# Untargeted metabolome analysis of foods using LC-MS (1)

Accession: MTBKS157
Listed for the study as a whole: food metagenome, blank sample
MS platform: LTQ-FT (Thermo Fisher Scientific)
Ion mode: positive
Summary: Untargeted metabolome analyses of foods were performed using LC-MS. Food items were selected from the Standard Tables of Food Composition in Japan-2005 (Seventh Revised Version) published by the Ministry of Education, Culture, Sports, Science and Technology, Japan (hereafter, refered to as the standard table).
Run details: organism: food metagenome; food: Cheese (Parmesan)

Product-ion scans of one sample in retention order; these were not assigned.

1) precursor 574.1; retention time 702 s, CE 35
mz,intensity
191.0,3
383.1,3
405.1,100
445.1,7
555.4,3
556.1,17
557.1,40

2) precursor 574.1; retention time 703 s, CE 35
mz,intensity
383.2,4
405.1,100
445.1,5
556.1,20
557.1,36

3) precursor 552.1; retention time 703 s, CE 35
mz,intensity
405.1,100

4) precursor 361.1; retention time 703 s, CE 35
mz,intensity
214.0,100
343.1,4

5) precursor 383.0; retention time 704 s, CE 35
mz,intensity
254.0,9
366.0,100

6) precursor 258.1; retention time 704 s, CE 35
mz,intensity
103.9,100
200.0,3

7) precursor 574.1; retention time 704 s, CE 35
mz,intensity
191.1,3
383.1,4
405.1,100
445.2,7
556.1,16
557.1,39

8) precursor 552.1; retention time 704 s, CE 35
mz,intensity
405.1,100

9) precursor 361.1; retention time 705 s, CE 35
mz,intensity
214.0,100
343.1,4

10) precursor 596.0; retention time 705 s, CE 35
mz,intensity
214.0,7
405.1,100
406.2,6

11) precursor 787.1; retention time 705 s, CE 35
mz,intensity
405.1,36
596.2,100

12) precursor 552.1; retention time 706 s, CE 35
mz,intensity
405.1,100

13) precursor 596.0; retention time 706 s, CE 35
mz,intensity
214.0,6
405.1,100
406.2,7

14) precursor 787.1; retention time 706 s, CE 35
mz,intensity
405.1,31
596.2,100

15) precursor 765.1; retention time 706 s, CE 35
mz,intensity
596.2,100

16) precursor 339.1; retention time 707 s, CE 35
mz,intensity
147.9,7
175.2,5
192.0,94
214.0,100
320.8,11
322.3,12

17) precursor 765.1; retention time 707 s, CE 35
mz,intensity
596.1,100

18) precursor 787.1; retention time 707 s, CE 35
mz,intensity
405.1,34
596.1,100

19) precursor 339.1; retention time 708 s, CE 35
mz,intensity
192.0,100
214.1,3

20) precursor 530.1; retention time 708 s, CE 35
mz,intensity
272.1,9
280.2,21
383.2,42
385.3,5
390.0,28
391.0,6
402.4,9
405.2,100
414.2,19
440.1,7
463.2,7
465.2,5
471.3,5
472.2,9
479.2,17
480.3,3
511.1,7
512.2,4
513.5,12

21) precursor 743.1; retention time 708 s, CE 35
mz,intensity
263.0,7
435.0,6
497.0,4
529.3,3
562.3,15
574.3,100
575.2,15
609.3,7
625.1,6
627.7,4
683.2,10
697.6,11
725.1,7

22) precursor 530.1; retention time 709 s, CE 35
mz,intensity
280.1,5
383.1,100
390.2,6
405.3,14

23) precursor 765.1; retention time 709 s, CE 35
mz,intensity
596.1,100

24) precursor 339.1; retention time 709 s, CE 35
mz,intensity
192.0,100

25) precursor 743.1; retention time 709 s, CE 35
mz,intensity
242.2,13
434.5,7
449.1,7
450.0,9
490.1,7
531.0,7
555.4,7
556.4,22
559.3,5
573.0,26
574.1,100
596.1,24
597.3,15
611.3,3
616.6,10
627.3,7
635.5,37
637.1,6
659.3,8
678.1,12
679.2,6
684.9,12
694.8,6
698.0,6
718.0,8
724.6,17
725.2,5
726.2,7

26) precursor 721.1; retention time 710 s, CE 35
mz,intensity
280.2,13
338.1,9
521.8,6
522.5,7
533.1,8
545.0,6
573.0,7
575.2,7
579.9,5
581.1,18
596.1,100
597.0,16
598.3,6
602.8,7
605.1,9
612.4,8
617.0,12
626.3,5
630.9,11
638.8,16
646.7,12
652.1,8
653.1,8
654.1,52
656.2,13
661.7,12
670.2,12
702.3,26

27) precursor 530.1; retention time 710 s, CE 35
mz,intensity
383.1,100
390.0,4
405.2,18

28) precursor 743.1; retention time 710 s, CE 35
mz,intensity
520.3,10
529.3,7
531.2,10
552.2,10
555.1,4
556.4,5
574.3,100
596.2,34
597.3,9
601.9,4
624.3,4
683.2,8
685.3,8
696.9,11
712.1,11
715.9,16
717.3,13
724.6,3

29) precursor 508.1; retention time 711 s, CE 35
mz,intensity
272.1,4
361.1,100
383.1,3
405.2,20

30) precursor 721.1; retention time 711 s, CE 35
mz,intensity
270.5,5
304.2,7
305.1,12
339.1,12
440.8,4
529.3,5
546.2,13
551.2,5
552.2,8
553.2,9
556.2,3
573.1,6
574.1,10
575.2,8
581.0,4
596.2,100
597.6,20
605.2,9
614.2,7
617.2,6
631.2,6
654.2,30
656.1,9
661.3,8
670.0,4
671.5,6
690.1,14
703.3,10

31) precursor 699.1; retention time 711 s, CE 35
mz,intensity
530.4,21
552.2,37
567.4,20
625.1,100
626.1,17
680.5,50
681.3,49
683.4,14
684.9,22

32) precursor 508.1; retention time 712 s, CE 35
mz,intensity
343.2,3
361.1,100
405.1,21
470.1,4
472.1,7

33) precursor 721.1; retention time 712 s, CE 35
mz,intensity
281.0,13
471.6,8
533.3,13
553.6,7
555.2,34
572.9,3
574.4,23
575.5,10
581.4,8
596.2,100
597.4,8
601.2,15
603.4,6
605.0,16
632.1,8
646.7,12
647.6,5
654.1,42
656.0,8
683.4,5
702.6,14
703.4,5

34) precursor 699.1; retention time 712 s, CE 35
mz,intensity
316.1,10
395.3,5
439.2,13
478.2,4
508.4,5
511.5,5
551.4,21
552.1,7
560.1,5
566.4,5
567.3,5
573.4,6
574.3,8
581.0,12
583.1,19
590.8,6
612.2,10
625.1,100
629.0,6
630.9,8
639.3,8
640.9,8
654.4,11
669.1,9
680.5,52
681.4,38
682.8,13
689.9,7

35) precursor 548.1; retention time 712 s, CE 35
mz,intensity
383.2,3
401.1,100
406.5,5
445.0,3
514.2,4
517.4,4
530.6,3

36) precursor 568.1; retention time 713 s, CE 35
mz,intensity
421.0,100
550.2,3

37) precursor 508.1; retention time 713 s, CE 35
mz,intensity
198.3,8
288.1,6
303.1,11
310.0,7
314.0,22
338.2,17
342.2,11
346.2,11
354.2,9
361.1,100
382.2,8
390.1,8
391.0,6
392.4,11
401.3,6
405.0,21
410.1,5
421.2,5
440.0,10
446.4,16
448.1,16
450.0,28
463.7,9
468.4,9
472.2,6
490.4,25
491.2,30
492.0,16

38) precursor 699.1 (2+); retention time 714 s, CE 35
mz,intensity
421.1,4
455.9,7
459.4,4
508.4,4
545.2,4
549.3,6
551.4,10
552.3,9
553.3,5
583.0,18
595.3,7
597.2,11
600.1,5
617.4,4
623.5,6
625.1,100
626.2,14
628.3,4
631.1,11
654.6,5
663.1,8
678.2,4
680.3,27
681.1,25
682.9,4
787.1,10
788.4,4
1101.9,6

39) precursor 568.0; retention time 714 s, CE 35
mz,intensity
421.1,100
550.1,5

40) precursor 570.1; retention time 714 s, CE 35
mz,intensity
405.2,100
422.2,3
423.2,6

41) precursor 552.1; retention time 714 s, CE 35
mz,intensity
405.1,100
406.1,21

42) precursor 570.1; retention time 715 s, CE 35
mz,intensity
405.1,100
423.0,6

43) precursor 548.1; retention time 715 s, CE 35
mz,intensity
383.2,4
399.9,6
401.1,100
406.0,12
409.8,4
490.2,3

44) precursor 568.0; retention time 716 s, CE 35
mz,intensity
421.1,100
550.1,6

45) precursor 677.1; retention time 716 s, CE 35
mz,intensity
260.2,16
294.0,17
384.0,20
405.2,50
425.5,36
457.3,34
471.2,48
474.2,39
484.3,23
485.2,50
508.2,70
523.0,60
529.4,57
530.4,60
531.3,52
536.0,16
547.4,24
559.1,58
559.9,55
561.5,29
563.3,23
603.4,37
617.3,37
618.5,16
633.4,23
642.3,16
658.5,100
660.4,17

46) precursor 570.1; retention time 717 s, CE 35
mz,intensity
405.1,100
421.0,3
422.0,6
423.1,5

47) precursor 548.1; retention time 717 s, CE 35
mz,intensity
383.2,4
399.3,4
400.1,3
401.1,100
406.1,6
489.6,3
503.7,4
532.7,4

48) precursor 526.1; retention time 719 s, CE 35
mz,intensity
214.1,8
266.1,8
282.3,9
295.1,6
299.5,6
313.3,4
321.1,6
322.2,3
357.2,3
361.2,9
379.1,100
393.1,5
397.5,8
401.2,9
413.2,22
421.4,12
425.4,20
439.0,13
452.4,3
464.3,6
481.2,12
490.0,14
507.6,4
508.5,48
510.2,3

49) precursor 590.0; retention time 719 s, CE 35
mz,intensity
191.1,3
208.1,9
399.3,23
401.1,5
402.2,7
404.2,3
405.2,68
421.1,100
461.1,6
463.0,3
479.2,6
528.8,6
532.2,13
543.0,3
555.4,4
572.1,41
573.1,33

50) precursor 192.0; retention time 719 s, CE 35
mz,intensity
174.0,100
174.9,24

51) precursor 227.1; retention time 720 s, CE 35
mz,intensity
114.0,100
